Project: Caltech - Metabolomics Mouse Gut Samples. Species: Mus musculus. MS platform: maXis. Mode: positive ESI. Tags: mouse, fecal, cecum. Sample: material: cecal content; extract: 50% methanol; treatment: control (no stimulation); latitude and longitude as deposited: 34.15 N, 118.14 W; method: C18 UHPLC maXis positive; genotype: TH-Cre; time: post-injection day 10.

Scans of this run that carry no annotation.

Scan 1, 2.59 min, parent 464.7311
129.101 25%; 136.074 20%; 167.079 17%; 193.133 18%; 199.106 17%; 201.124 100%; 244.166 22%; 296.159 19%; 318.219 37%; 320.229 17%; 362.207 78%; 379.271 30%; 423.259 50%; 425.238 54%

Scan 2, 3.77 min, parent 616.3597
136.072 27%; 197.123 32%; 215.144 46%; 373.957 23%; 455.989 23%; 477.993 92%; 540.008 100%; 558.017 58%

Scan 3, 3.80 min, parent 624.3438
393.971 3%; 413.975 2%; 455.986 3%; 475.995 4%; 477.988 5%; 540.007 14%; 558.016 4%; 622.028 100%

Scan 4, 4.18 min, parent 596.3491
166.086 14%; 180.098 6%; 343.164 46%; 344.172 100%; 345.180 98%; 346.183 13%; 468.247 22%; 469.254 22%; 470.265 77%; 471.268 38%; 472.269 10%; 593.330 19%; 594.343 13%; 596.356 22%

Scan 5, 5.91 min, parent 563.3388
505.334 13%; 563.343 100%

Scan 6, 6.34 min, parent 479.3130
479.311 100%

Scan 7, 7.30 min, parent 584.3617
543.335 15%; 544.328 6%; 561.273 6%; 561.344 100%; 562.349 29%; 563.353 7%; 579.354 28%; 580.353 14%

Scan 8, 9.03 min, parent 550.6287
298.340 4%; 550.628 100%

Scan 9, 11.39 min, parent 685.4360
559.518 1%; 685.435 100%

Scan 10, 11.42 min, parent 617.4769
125.993 5%; 331.941 5%; 477.989 8%; 540.003 29%; 558.017 9%; 559.517 100%; 560.522 42%; 561.534 5%; 615.579 8%

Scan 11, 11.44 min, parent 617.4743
455.991 6%; 475.999 9%; 477.985 14%; 540.010 34%; 559.517 100%; 560.523 37%; 561.517 10%; 615.566 9%
